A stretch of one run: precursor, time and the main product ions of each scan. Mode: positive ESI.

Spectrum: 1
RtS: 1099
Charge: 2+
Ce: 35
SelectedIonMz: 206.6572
x: [341.326,240.199,225.289,224.219,173.201,131.135,130.122,126.154]
I: [0.07,0.08,0.08,0.71,0.06,0.08,1.00,0.18]

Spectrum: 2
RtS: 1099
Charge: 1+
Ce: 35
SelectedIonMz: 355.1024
x: [336.926,318.982,296.148,291.274,267.093,256.290,255.159,233.102,215.108,189.179]
I: [1.00,0.81,0.17,0.12,0.35,0.18,0.12,0.45,0.43,0.12]

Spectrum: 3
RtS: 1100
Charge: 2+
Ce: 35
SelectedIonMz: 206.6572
x: [341.247,240.140,225.230,224.218,173.169,131.200,130.074,126.156]
I: [0.06,0.09,0.09,0.67,0.07,0.10,1.00,0.19]

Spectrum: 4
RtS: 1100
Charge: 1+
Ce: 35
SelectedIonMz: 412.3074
x: [353.185,325.280,283.215]
I: [1.00,0.23,0.81]

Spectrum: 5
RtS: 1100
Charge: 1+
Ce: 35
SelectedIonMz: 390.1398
x: [354.870,337.093,319.092,301.008,265.986,233.098,215.072,191.100,189.037,149.083]
I: [0.32,0.74,0.58,0.35,0.21,1.00,0.32,0.95,0.63,0.37]

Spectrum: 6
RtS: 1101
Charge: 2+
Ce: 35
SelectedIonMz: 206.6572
x: [341.246,240.216,225.248,224.193,173.208,131.125,130.077,126.176]
I: [0.07,0.08,0.10,0.70,0.06,0.09,1.00,0.18]

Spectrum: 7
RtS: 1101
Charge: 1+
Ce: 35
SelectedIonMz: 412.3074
x: [354.250,353.282,326.315,325.313,284.255,283.195]
I: [0.58,1.00,0.14,0.22,0.37,0.89]

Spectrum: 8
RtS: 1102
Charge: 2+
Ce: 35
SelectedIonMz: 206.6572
x: [341.348,240.176,225.298,224.188,173.164,131.151,130.115,126.185]
I: [0.07,0.09,0.10,0.64,0.05,0.10,1.00,0.20]

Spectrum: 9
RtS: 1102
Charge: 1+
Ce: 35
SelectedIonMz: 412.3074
x: [353.167,325.385,283.215]
I: [1.00,0.23,0.83]

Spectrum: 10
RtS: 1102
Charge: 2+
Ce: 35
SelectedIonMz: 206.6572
x: [341.236,240.165,225.205,224.159,173.208,131.109,130.069,126.179]
I: [0.06,0.08,0.08,0.69,0.06,0.08,1.00,0.18]

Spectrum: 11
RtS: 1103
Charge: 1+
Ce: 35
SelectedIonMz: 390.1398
x: [354.791,337.067,319.090,301.089,266.055,233.139,215.121,191.057,189.039,149.097]
I: [0.28,0.77,0.51,0.32,0.20,1.00,0.27,0.88,0.66,0.35]

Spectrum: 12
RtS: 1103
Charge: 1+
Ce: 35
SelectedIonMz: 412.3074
x: [354.323,353.247,326.305,325.244,284.214,283.252]
I: [0.20,1.00,0.05,0.22,0.14,0.81]

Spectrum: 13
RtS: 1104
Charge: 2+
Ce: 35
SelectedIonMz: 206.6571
x: [341.232,240.226,225.288,224.194,173.153,131.110,130.114,126.149]
I: [0.05,0.08,0.10,0.64,0.07,0.10,1.00,0.19]

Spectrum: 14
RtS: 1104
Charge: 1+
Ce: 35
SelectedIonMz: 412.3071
x: [353.257,325.309,283.176]
I: [1.00,0.23,0.83]

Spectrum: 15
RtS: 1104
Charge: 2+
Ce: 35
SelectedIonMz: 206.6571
x: [341.249,240.265,225.206,224.215,173.211,131.153,130.100,126.189]
I: [0.05,0.07,0.08,0.71,0.06,0.09,1.00,0.18]

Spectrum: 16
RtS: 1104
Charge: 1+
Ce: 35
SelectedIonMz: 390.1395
x: [354.887,336.912,318.983,300.947,266.018,233.147,215.148,191.155,189.036,149.093]
I: [0.30,0.81,0.58,0.37,0.22,1.00,0.30,0.94,0.67,0.34]

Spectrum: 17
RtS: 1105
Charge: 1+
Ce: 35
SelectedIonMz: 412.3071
x: [354.263,353.274,326.350,325.258,284.320,283.192]
I: [0.90,1.00,0.22,0.20,0.58,0.99]

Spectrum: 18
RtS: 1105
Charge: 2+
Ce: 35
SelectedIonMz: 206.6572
x: [341.319,240.235,225.273,224.181,173.255,131.138,130.108,126.163]
I: [0.06,0.08,0.09,0.68,0.06,0.10,1.00,0.18]

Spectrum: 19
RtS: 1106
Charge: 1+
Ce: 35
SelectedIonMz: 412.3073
x: [353.240,325.307,283.196]
I: [1.00,0.20,0.79]

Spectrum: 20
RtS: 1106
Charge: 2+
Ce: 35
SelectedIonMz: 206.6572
x: [341.273,240.151,225.231,224.158,173.196,131.101,130.086,126.182]
I: [0.07,0.08,0.08,0.71,0.07,0.08,1.00,0.18]

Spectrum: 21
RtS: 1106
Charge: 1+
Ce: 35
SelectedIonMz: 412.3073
x: [354.232,353.213,326.302,325.269,284.182,283.224]
I: [0.47,1.00,0.11,0.23,0.31,0.84]

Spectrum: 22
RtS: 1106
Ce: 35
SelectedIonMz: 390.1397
x: [354.828,336.890,319.049,300.965,266.122,233.123,215.049,191.064,189.123,149.123]
I: [0.34,0.93,0.58,0.38,0.24,1.00,0.31,0.95,0.74,0.33]

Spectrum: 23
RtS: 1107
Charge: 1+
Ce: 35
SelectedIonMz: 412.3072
x: [354.252,353.192,326.334,325.283,284.205,283.180]
I: [0.22,1.00,0.05,0.24,0.14,0.78]

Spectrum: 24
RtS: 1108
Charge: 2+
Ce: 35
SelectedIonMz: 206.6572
x: [341.262,240.156,224.182,173.129,130.073,126.152]
I: [0.08,0.09,0.68,0.07,1.00,0.18]

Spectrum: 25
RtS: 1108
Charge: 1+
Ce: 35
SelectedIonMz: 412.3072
x: [354.231,353.209,326.358,325.272,284.166,283.227]
I: [0.36,1.00,0.08,0.23,0.22,0.86]

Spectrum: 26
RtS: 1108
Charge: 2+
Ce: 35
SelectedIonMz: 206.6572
x: [341.299,240.172,225.197,224.244,173.219,131.173,130.101,126.150]
I: [0.06,0.09,0.09,0.69,0.06,0.08,1.00,0.17]

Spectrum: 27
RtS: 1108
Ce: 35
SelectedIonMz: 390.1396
x: [355.122,336.912,319.116,301.029,266.153,248.119,233.143,215.174,191.099,189.065]
I: [0.23,0.77,0.51,0.39,0.31,0.22,0.99,0.34,1.00,0.71]

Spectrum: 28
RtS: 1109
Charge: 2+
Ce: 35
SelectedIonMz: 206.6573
x: [341.217,240.199,225.246,224.203,173.159,131.134,130.080,126.201]
I: [0.06,0.07,0.09,0.67,0.06,0.11,1.00,0.19]

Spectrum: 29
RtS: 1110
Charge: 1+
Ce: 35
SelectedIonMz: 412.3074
x: [353.209,325.288,283.184]
I: [1.00,0.23,0.82]

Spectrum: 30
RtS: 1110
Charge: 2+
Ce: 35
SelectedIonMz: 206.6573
x: [341.353,240.172,225.283,224.183,173.228,131.147,130.114,126.174]
I: [0.07,0.09,0.08,0.64,0.07,0.09,1.00,0.18]

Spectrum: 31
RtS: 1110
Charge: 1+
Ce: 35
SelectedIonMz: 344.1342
x: [308.786,181.955,180.065,165.041,147.115]
I: [0.19,0.10,0.09,1.00,0.68]

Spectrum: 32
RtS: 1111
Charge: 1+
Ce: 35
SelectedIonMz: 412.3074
x: [354.249,353.411,326.330,325.253,284.291,283.171]
I: [1.00,0.55,0.22,0.09,0.63,0.53]

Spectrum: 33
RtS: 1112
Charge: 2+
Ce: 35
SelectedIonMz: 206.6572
x: [341.254,240.194,225.281,224.175,173.167,131.113,130.127,126.141]
I: [0.05,0.08,0.08,0.67,0.06,0.10,1.00,0.18]

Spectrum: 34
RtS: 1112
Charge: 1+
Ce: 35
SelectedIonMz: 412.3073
x: [353.226,325.262,283.159]
I: [1.00,0.18,0.55]

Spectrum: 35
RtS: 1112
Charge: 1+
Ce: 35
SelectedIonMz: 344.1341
x: [309.069,308.373,182.025,180.123,165.054,147.058]
I: [0.12,0.06,0.07,0.10,1.00,0.64]

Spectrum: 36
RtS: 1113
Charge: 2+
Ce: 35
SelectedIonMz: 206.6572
x: [341.259,240.143,225.297,224.181,173.259,131.141,130.107,126.156]
I: [0.06,0.09,0.11,0.75,0.06,0.09,1.00,0.16]

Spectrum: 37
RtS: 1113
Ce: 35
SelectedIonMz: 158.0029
x: [117.022,107.005]
I: [1.00,0.29]

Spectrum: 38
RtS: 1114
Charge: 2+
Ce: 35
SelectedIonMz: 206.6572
x: [341.281,240.222,225.185,224.184,173.273,131.142,130.126,126.156]
I: [0.07,0.09,0.10,0.73,0.07,0.10,1.00,0.16]

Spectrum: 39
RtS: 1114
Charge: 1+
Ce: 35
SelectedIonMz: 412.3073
x: [353.210,325.339,283.179]
I: [1.00,0.11,0.15]

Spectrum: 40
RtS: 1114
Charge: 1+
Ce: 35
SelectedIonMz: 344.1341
x: [327.218,309.010,182.023,180.157,165.074,147.040]
I: [0.06,0.15,0.08,0.08,1.00,0.65]

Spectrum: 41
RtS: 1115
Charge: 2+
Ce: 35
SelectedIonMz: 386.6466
x: [377.692]
I: [1.00]

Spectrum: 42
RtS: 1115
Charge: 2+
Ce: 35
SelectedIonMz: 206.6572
x: [341.299,240.147,225.215,224.219,173.304,131.195,130.103,126.200]
I: [0.08,0.10,0.09,0.76,0.07,0.09,1.00,0.14]

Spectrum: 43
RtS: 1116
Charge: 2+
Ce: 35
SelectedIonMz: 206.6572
x: [341.232,240.145,225.205,224.238,173.297,131.111,130.112,126.151]
I: [0.06,0.07,0.10,0.74,0.07,0.10,1.00,0.15]

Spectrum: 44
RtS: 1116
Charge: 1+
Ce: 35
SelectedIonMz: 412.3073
x: [353.225,325.398,283.225]
I: [1.00,0.08,0.05]

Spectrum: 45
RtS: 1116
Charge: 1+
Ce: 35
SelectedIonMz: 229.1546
x: [212.150,183.296,100.165]
I: [1.00,0.08,0.45]

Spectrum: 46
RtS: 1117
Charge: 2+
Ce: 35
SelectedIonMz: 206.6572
x: [341.276,240.175,225.227,224.177,173.203,131.123,130.110,126.153]
I: [0.07,0.10,0.09,0.77,0.09,0.08,1.00,0.14]

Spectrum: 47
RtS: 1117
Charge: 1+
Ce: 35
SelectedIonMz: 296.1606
x: [278.155,162.158]
I: [0.19,1.00]

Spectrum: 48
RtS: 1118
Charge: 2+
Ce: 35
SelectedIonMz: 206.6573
x: [341.278,240.187,225.238,224.192,173.271,131.150,130.110,126.153]
I: [0.06,0.08,0.12,0.73,0.07,0.10,1.00,0.15]

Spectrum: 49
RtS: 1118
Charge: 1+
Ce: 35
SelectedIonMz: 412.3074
x: [353.224,325.338]
I: [1.00,0.07]

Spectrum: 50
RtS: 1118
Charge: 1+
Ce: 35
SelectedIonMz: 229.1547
x: [212.173,183.182,100.215]
I: [1.00,0.08,0.46]

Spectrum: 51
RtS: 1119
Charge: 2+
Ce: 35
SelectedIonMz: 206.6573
x: [341.242,240.154,225.304,224.185,173.205,131.122,130.109,126.169]
I: [0.06,0.09,0.09,0.77,0.08,0.09,1.00,0.14]

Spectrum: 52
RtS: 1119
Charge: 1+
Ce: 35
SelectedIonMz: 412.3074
x: [354.298,353.284,326.344,325.320]
I: [0.52,1.00,0.04,0.07]

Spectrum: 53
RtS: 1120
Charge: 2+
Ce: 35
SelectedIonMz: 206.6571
x: [341.283,240.194,225.206,224.189,173.218,131.113,130.104,126.173]
I: [0.05,0.09,0.10,0.73,0.08,0.09,1.00,0.14]

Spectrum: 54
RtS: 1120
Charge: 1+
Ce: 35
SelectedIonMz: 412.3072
x: [353.254,325.378]
I: [1.00,0.08]

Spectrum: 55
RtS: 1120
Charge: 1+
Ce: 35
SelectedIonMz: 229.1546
x: [212.153,183.226,100.133]
I: [1.00,0.09,0.47]

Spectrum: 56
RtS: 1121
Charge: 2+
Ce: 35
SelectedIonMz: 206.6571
x: [341.292,240.215,225.280,224.200,173.164,131.144,130.091,126.154]
I: [0.08,0.09,0.10,0.75,0.09,0.09,1.00,0.16]

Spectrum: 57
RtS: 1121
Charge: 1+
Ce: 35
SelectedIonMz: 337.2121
x: [319.027,291.142,278.213,250.176,232.062,208.075,182.147,165.053,162.076,136.120]
I: [0.09,0.10,0.19,0.96,0.24,0.51,0.92,0.35,0.46,1.00]

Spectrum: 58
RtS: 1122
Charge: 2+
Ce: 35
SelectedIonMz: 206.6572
x: [341.283,240.163,225.186,224.199,173.204,131.147,130.085,126.187]
I: [0.06,0.08,0.10,0.70,0.08,0.10,1.00,0.15]

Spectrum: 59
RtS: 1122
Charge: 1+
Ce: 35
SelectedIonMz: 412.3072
x: [353.240,325.273,283.310]
I: [1.00,0.08,0.05]

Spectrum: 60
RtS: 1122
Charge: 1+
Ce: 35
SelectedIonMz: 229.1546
x: [212.065,183.146]
I: [1.00,0.09]

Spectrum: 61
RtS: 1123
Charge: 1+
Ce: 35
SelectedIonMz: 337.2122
x: [319.179,291.272,278.246,250.094,232.083,208.149,182.148,165.137,162.125,136.178]
I: [0.17,0.09,0.12,0.84,0.17,0.37,0.94,0.35,0.45,1.00]

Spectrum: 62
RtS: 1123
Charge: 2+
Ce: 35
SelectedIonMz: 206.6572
x: [341.345,240.260,225.307,224.198,173.210,131.192,130.088,126.158]
I: [0.07,0.08,0.10,0.74,0.07,0.09,1.00,0.14]

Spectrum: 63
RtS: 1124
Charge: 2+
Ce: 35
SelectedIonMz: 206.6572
x: [341.255,240.156,225.188,224.200,173.218,131.109,130.106,126.175]
I: [0.05,0.08,0.10,0.72,0.07,0.09,1.00,0.13]

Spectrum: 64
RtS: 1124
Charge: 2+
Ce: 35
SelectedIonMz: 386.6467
x: [377.663,363.657]
I: [1.00,0.04]

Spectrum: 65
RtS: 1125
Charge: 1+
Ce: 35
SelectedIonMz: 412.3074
x: [353.260,325.268,283.281]
I: [1.00,0.09,0.06]

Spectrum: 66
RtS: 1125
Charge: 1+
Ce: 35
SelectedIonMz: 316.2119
x: [184.073,128.118,123.137,102.116]
I: [0.07,0.05,0.25,1.00]

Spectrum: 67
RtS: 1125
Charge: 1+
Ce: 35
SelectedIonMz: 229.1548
x: [212.145,211.092,188.077,183.226]
I: [1.00,0.07,0.05,0.10]

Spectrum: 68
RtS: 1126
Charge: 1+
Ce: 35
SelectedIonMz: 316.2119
x: [299.163,298.088,297.059,260.082,255.098,215.994,184.065,133.136,128.137,115.044]
I: [0.23,0.42,0.40,0.17,0.45,0.19,1.00,0.37,0.91,0.57]

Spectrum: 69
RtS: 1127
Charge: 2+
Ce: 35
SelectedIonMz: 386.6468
x: [377.685]
I: [1.00]

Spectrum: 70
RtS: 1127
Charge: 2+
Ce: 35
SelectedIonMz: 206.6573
x: [341.236,240.136,224.179,173.288,131.164,130.089,126.140]
I: [0.06,0.09,0.77,0.06,0.04,1.00,0.13]

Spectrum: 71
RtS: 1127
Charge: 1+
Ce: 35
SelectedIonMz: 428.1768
x: [392.932,374.918,356.845]
I: [1.00,0.10,0.05]

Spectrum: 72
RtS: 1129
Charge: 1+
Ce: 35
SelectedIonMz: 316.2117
x: [299.255,298.163,297.106,270.185,254.982,184.178,132.984,130.131,123.145,115.075]
I: [0.10,0.21,0.13,0.11,0.19,0.32,0.14,0.11,1.00,0.18]

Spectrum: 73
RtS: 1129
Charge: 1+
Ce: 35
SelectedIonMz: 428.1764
x: [392.939,375.050,357.096]
I: [1.00,0.08,0.04]

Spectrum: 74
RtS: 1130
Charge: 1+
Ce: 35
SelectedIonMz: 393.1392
x: [375.032,374.287,356.998,356.284,346.835,339.118,331.098,328.966,230.932,127.080]
I: [0.81,0.11,1.00,0.19,0.60,0.06,0.32,0.41,0.09,0.06]

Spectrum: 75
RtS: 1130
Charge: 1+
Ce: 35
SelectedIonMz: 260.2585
x: [243.110,242.198,237.056,228.267,218.967,217.233,216.197,197.180,101.110,95.118]
I: [0.09,0.25,0.08,0.14,0.40,0.04,0.04,0.04,0.04,1.00]

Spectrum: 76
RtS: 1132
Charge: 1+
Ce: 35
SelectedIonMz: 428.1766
x: [392.924,375.051,356.833]
I: [1.00,0.09,0.05]

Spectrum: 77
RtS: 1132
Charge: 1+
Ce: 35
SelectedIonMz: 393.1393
x: [374.999,374.353,357.048,356.322,347.019,346.351,331.094,329.145,230.883,149.044]
I: [0.96,0.19,1.00,0.25,0.56,0.14,0.36,0.35,0.11,0.09]

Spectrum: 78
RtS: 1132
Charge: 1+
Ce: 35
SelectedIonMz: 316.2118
x: [298.067,270.142,184.151,102.110]
I: [0.09,0.05,0.10,1.00]

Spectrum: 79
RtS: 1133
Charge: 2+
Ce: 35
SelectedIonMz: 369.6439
x: [555.339,468.196,360.768,346.662,331.095,309.125,301.262,292.245,287.263,271.146]
I: [0.09,0.09,1.00,0.18,0.10,0.21,0.58,0.14,0.09,0.08]

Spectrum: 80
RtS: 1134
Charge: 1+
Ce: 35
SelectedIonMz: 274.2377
x: [257.185,256.276,255.062,233.003,196.137,161.199,133.150,119.128,95.127,91.108]
I: [0.38,1.00,0.30,0.31,0.27,0.98,0.43,0.55,0.65,0.32]

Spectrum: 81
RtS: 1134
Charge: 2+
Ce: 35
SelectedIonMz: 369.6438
x: [555.356,468.195,361.336,360.699,346.786,331.084,309.116,301.269,292.228,287.283]
I: [0.10,0.09,0.14,1.00,0.23,0.08,0.28,0.60,0.16,0.08]

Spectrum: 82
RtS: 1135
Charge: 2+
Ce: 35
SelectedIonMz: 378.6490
x: [369.656,318.192,309.272]
I: [1.00,0.05,0.06]

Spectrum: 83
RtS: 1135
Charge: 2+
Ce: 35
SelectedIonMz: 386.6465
x: [377.687]
I: [1.00]

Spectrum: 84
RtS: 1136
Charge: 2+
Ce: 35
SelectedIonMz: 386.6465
x: [377.765,363.910]
I: [1.00,0.04]

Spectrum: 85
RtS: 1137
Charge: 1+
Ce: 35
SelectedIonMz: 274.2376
x: [257.135,256.265,233.006,227.272,186.120,169.221,161.167,137.099,135.134,119.138]
I: [0.10,1.00,0.10,0.07,0.08,0.06,0.75,0.20,0.16,0.39]

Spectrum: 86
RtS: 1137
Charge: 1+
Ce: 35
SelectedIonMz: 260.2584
x: [251.197,243.151,242.181,236.995,229.183,228.257,219.002,216.200,210.214,183.031]
I: [0.05,0.11,1.00,0.08,0.07,0.75,0.36,0.08,0.22,0.08]

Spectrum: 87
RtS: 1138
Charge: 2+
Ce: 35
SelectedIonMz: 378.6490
x: [369.658,364.652,318.176,309.261]
I: [1.00,0.04,0.06,0.05]

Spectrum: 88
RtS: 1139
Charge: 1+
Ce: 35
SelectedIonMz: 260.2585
x: [243.120,242.151,241.036,236.992,219.981,219.050,218.019,217.252,147.175,129.155]
I: [0.39,0.48,0.51,0.14,0.50,0.26,1.00,0.29,0.41,0.13]

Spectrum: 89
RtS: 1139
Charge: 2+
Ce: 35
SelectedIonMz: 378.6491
x: [369.622,364.840,318.070,309.227]
I: [1.00,0.10,0.09,0.06]

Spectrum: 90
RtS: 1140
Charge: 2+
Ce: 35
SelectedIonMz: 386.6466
x: [377.674,363.651]
I: [1.00,0.05]

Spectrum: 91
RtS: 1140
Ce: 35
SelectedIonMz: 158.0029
x: [117.007,107.027]
I: [1.00,0.28]

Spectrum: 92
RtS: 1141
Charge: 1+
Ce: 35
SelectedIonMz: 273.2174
x: [256.182,255.008,253.930,231.970,228.255,227.193,196.123,187.240,186.114,168.118]
I: [0.13,0.26,0.08,0.08,0.10,0.45,0.18,0.11,1.00,0.37]

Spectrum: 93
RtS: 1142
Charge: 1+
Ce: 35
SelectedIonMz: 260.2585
x: [245.297,243.154,242.292,237.025,230.014,219.055,216.263,197.155,95.099]
I: [0.05,0.13,0.46,0.12,0.04,0.52,0.05,0.05,1.00]

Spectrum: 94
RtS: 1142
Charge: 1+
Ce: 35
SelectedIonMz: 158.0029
x: [117.044,107.021]
I: [1.00,0.26]

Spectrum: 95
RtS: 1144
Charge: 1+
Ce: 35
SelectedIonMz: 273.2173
x: [256.147,255.173,230.896,228.176,227.236,196.115,186.159,168.174,130.065,112.137]
I: [0.13,0.21,0.07,0.11,0.34,0.18,1.00,0.39,0.34,0.08]

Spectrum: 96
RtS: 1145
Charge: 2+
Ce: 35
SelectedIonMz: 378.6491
x: [369.673,364.764,355.720,318.214,309.198]
I: [1.00,0.19,0.09,0.19,0.11]

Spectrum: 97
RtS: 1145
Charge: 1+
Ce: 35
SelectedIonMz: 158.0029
x: [117.032,107.041]
I: [1.00,0.32]

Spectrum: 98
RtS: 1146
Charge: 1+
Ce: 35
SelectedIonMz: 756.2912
x: [739.326,738.169,720.290,710.233,636.124,635.176,618.291,617.194,607.212,472.221]
I: [0.33,1.00,0.11,0.08,0.25,0.95,0.09,0.29,0.10,0.06]

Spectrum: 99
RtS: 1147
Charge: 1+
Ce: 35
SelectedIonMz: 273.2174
x: [256.140,255.100,232.089,227.290,186.112,132.119,130.120]
I: [0.05,0.25,0.06,0.35,1.00,0.17,0.36]

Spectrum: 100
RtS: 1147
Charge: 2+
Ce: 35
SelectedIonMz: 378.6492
x: [369.672,364.601,355.709,318.199,309.167]
I: [1.00,0.19,0.08,0.20,0.10]

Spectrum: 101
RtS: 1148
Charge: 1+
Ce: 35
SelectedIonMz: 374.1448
x: [339.022,315.242,314.190,244.287,212.078,195.128,180.143,177.170]
I: [0.04,0.14,0.60,0.16,0.07,1.00,0.05,0.46]

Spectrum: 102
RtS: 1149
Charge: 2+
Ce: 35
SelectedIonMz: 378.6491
x: [370.726,369.735,365.392,364.739,355.849,318.883,318.173,309.340]
I: [0.07,1.00,0.07,0.26,0.10,0.05,0.16,0.14]

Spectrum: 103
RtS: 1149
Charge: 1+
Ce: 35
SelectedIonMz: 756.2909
x: [738.240,720.313,710.241,635.229,617.189,607.140,589.295,480.187,472.197]
I: [0.90,0.12,0.06,1.00,0.36,0.09,0.08,0.07,0.05]

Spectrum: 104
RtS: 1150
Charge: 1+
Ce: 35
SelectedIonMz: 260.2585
x: [242.211,236.924,219.135,216.195,183.212,109.148,93.111]
I: [0.25,0.04,0.09,0.04,0.08,1.00,0.07]

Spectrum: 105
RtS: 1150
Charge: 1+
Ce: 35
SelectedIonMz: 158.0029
x: [117.027,107.034]
I: [1.00,0.27]

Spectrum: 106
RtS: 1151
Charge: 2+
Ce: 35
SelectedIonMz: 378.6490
x: [370.697,369.802,365.373,364.615,359.953,355.817,318.374,309.317,304.326]
I: [0.06,1.00,0.18,0.41,0.07,0.14,0.24,0.17,0.04]

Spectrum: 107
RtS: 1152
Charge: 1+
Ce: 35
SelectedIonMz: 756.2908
x: [738.229,720.235,710.296,635.228,617.165,607.267,591.293,589.201,480.215,472.268]
I: [0.83,0.15,0.07,1.00,0.33,0.09,0.05,0.09,0.09,0.08]

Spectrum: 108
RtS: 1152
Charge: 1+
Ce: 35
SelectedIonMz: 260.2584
x: [244.905,242.956,242.130,239.787,232.078,219.208,216.160,213.929,123.121,85.098]
I: [0.17,0.40,0.74,0.18,0.27,0.81,0.36,0.17,1.00,0.45]

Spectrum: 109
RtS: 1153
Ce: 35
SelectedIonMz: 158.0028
x: [117.017,107.031]
I: [1.00,0.28]

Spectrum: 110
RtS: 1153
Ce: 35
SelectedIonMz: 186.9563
x: [163.881,145.925,142.955,129.047,124.967,115.060,97.080]
I: [0.10,1.00,0.21,0.09,0.25,0.31,0.17]

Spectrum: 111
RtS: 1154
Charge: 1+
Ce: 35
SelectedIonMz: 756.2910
x: [739.205,738.280,720.332,710.189,636.267,635.107,618.215,617.176,607.183,591.228]
I: [0.29,0.72,0.11,0.08,0.26,1.00,0.13,0.31,0.10,0.07]

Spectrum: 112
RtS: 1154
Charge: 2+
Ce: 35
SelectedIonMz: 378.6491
x: [591.246,369.671,364.693,360.035,355.735,341.682,336.882,318.180,309.209,304.331]
I: [0.05,1.00,0.95,0.04,0.21,0.04,0.06,0.29,0.13,0.06]

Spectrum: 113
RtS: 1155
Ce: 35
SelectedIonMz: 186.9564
x: [169.180,163.878,145.918,142.858,128.959,125.026,115.001,96.950]
I: [0.04,0.09,1.00,0.20,0.10,0.22,0.30,0.18]

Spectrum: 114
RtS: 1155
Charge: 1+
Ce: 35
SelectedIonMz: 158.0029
x: [117.041,107.021]
I: [1.00,0.30]

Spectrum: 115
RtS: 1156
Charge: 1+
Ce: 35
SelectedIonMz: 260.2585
x: [245.199,242.995,242.198,236.912,219.162,216.244,214.088,204.040,123.136,97.123]
I: [0.13,0.24,0.52,0.20,0.49,0.16,0.18,0.11,1.00,0.30]

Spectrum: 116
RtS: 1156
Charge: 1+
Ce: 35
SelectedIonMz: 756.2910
x: [739.340,738.291,720.329,636.281,635.149,618.204,617.152,607.155,591.173,589.324]
I: [0.21,0.64,0.10,0.26,1.00,0.14,0.28,0.09,0.08,0.09]

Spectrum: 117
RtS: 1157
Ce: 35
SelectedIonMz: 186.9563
x: [169.144,168.188,163.931,145.933,143.041,128.943,124.977,114.982,97.016]
I: [0.05,0.07,0.08,1.00,0.23,0.09,0.25,0.28,0.16]

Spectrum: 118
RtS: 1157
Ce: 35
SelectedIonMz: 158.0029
x: [117.024,107.058]
I: [1.00,0.27]

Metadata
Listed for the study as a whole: Physcomitrium patens, blank sample
Acquired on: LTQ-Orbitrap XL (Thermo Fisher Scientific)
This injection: strain: Gransden; treatment: control; organism: Physcomitrium patens
Dataset: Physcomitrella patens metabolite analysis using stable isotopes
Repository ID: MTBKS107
